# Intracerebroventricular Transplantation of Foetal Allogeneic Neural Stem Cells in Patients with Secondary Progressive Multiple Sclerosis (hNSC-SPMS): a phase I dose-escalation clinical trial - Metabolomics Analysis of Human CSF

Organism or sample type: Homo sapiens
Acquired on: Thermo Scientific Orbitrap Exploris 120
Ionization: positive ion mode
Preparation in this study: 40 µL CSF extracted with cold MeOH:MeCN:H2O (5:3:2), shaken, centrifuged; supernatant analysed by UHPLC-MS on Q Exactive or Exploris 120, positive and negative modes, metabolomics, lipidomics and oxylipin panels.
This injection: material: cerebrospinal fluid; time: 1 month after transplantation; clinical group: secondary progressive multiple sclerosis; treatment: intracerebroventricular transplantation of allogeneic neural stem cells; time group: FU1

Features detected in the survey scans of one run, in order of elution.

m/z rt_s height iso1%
138.4800 2 1.9e5 -
101.0116 2 7.7e4 -
68.9935 2 4.7e5 -
181.9882 2 7.8e4 -
138.9801 2 5.5e4 -
583.2083 2 3.9e4 -
86.5057 3 6.7e4 -
449.2942 3 5.1e4 -
113.0295 3 4.5e4 -
158.9722 3 4.4e4 -
125.5296 3 4.0e4 -
126.9721 3 3.3e5 -
90.0071 3 2.9e5 -
456.1682 3 6.7e4 -
508.1886 3 6.2e4 45
656.2266 3 5.9e4 -
259.0286 3 5.6e4 -
87.5053 3 5.6e4 -
247.9433 3 4.6e4 -
476.3220 3 4.4e4 -
111.9685 3 2.2e5 -
109.5218 3 1.4e5 -
178.9907 3 1.0e5 -
116.5243 3 8.6e4 -
296.0380 3 6.7e4 43
197.9848 3 6.2e4 -
331.9154 3 6.2e4 -
235.9598 3 5.9e4 -
239.9954 3 5.1e4 -
100.9320 3 4.0e4 -
98.0138 3 6.2e5 -
68.9934 3 5.3e5 -
110.5219 3 4.8e5 -
195.9934 3 3.1e5 -
180.9898 3 2.8e5 -
99.0108 3 2.5e5 -
167.9985 3 2.4e5 -
160.9643 3 1.4e5 -
108.0151 3 1.4e5 -
201.9909 3 1.2e5 -
188.0004 3 1.1e5 -
170.4880 3 8.6e4 -
152.9949 3 8.2e4 -
86.0064 3 7.1e4 -
200.9957 3 6.3e4 -
129.9790 3 6.0e4 -
77.0011 3 5.8e4 -
224.9885 3 5.7e4 -
290.8871 3 5.2e4 -
127.9723 3 4.3e4 -
172.9906 3 3.8e4 -
287.8888 4 4.4e5 -
109.0226 4 3.2e5 -
154.9669 4 2.4e5 -
105.0164 4 1.2e5 -
142.9591 4 1.1e5 -
183.9856 4 1.1e5 -
119.0294 4 1.1e5 -
582.2075 4 9.8e4 -
89.0108 4 7.9e4 -
107.5175 4 5.8e4 -
264.8728 4 5.4e4 -
300.0552 4 5.3e4 -
77.5003 4 4.7e4 -
67.9959 4 4.6e4 -
277.8601 4 4.6e4 -
89.0022 4 4.3e4 -
116.0528 4 3.8e4 -
112.5279 4 4.6e5 -
448.2907 4 2.4e5 -
100.0140 4 2.3e5 14
105.5201 4 1.8e5 -
305.8994 4 1.5e5 -
114.9643 4 9.5e4 -
178.9749 4 7.1e4 -
333.0474 4 6.3e4 -
125.9643 4 5.3e4 -
139.9633 4 2.7e5 -
157.9738 4 9.6e4 -
328.9155 4 9.2e4 -
101.0117 4 7.7e4 -
172.0055 4 7.3e4 -
318.8866 4 6.5e4 -
285.8935 4 5.9e4 -
191.9621 4 4.6e4 -
68.9935 5 4.8e5 -
179.4932 5 5.0e4 -
78.5005 5 4.5e4 -
234.1319 5 6.5e4 -
160.9725 5 6.2e4 -
102.1279 5 1.7e5 -
200.0004 5 1.2e5 -
97.9690 5 5.5e4 -
481.1575 5 4.0e4 -
100.0140 5 2.1e5 -
119.0138 5 4.2e4 -
191.0011 5 3.9e4 -
181.9959 6 5.1e4 -
119.0295 6 5.9e4 -
101.0116 7 7.0e4 -
89.0021 9 3.8e4 -
101.0118 11 7.5e4 -
120.0268 11 3.9e4 -
90.5071 12 7.0e5 4
101.0111 15 7.3e4 -
112.5198 17 5.8e4 -
90.5071 19 6.1e5 -
101.0116 19 7.1e4 -
259.4019 19 4.2e4 -
101.0117 19 7.5e4 -
485.8121 19 7.3e4 -
127.0391 20 3.9e5 -
149.9560 21 2.4e5 -
183.9882 21 4.3e4 -
174.9766 21 3.8e4 -
99.0138 22 3.4e5 -
158.0029 23 4.0e5 6
112.5198 23 5.6e4 -
183.9884 23 4.4e4 -
110.5219 24 7.9e4 -
99.0139 24 3.3e5 -
159.9647 24 1.1e5 -
275.8888 24 1.2e5 -
99.0138 26 2.8e5 -
101.0118 26 8.3e4 -
217.0032 26 4.6e4 -
110.5219 26 7.0e4 -
79.9967 26 4.1e4 -
177.9671 27 4.8e4 -
255.3755 27 9.0e4 -
128.9509 27 9.0e4 -
159.9618 28 7.5e4 -
466.8175 28 3.9e4 -
266.8835 29 8.0e4 -
258.8866 29 5.4e4 -
110.5219 30 7.1e4 -
187.9596 32 5.1e4 -
292.3757 32 1.2e5 -
303.8838 32 2.0e5 -
204.9668 33 1.2e5 -
254.9492 33 4.5e4 -
236.9387 33 7.4e4 -
101.0117 33 7.1e4 -
110.5218 33 8.0e4 -
99.0139 34 2.6e5 -
156.9660 34 2.0e5 -
233.6179 35 2.6e5 -
82.0222 35 2.1e5 -
284.5802 35 1.1e5 -
91.0277 36 3.9e5 -
103.5426 36 2.6e5 -
98.0346 36 2.5e5 -
97.0546 36 2.4e5 -
125.0397 36 2.3e5 -
280.5632 36 1.6e5 -
99.0337 36 1.6e5 -
130.5220 36 1.2e5 -
243.5535 36 1.1e5 -
127.0029 36 9.6e4 -
192.1236 36 5.2e4 -
143.9969 36 6.8e5 -
167.0128 36 6.8e5 -
103.0545 36 6.1e5 -
239.9666 36 5.4e5 12
168.0506 36 4.9e5 16
99.5314 36 3.7e5 -
95.5458 36 3.2e5 -
257.9772 36 3.1e5 -
423.9550 36 2.8e5 -
255.9390 36 2.7e5 -
156.0506 36 2.3e5 -
88.0232 36 2.3e5 -
309.9745 36 2.1e5 -
317.0724 36 2.1e5 -
104.5417 36 2.1e5 -
282.0309 36 2.0e5 27
84.9598 36 1.8e5 -
242.9949 36 1.8e5 -
76.0394 36 1.7e5 -
318.0710 36 1.6e5 -
400.9389 36 1.6e5 -
92.5225 36 1.3e5 -
269.0107 36 1.1e5 -
303.0273 36 1.1e5 -
467.8013 36 1.0e5 -
120.0129 36 9.7e4 -
174.0247 36 9.6e4 -
273.9496 36 9.2e4 -
249.9257 36 8.9e4 -
85.5457 36 8.6e4 -
385.8758 36 8.2e4 -
280.9932 36 8.2e4 -
426.9540 36 8.0e4 -
119.5145 36 7.9e4 -
97.5339 36 7.3e4 -
221.6179 36 7.2e4 -
227.9828 36 5.6e4 -
95.5424 36 5.3e4 -
170.0410 36 6.5e5 22
71.5306 36 5.3e5 -
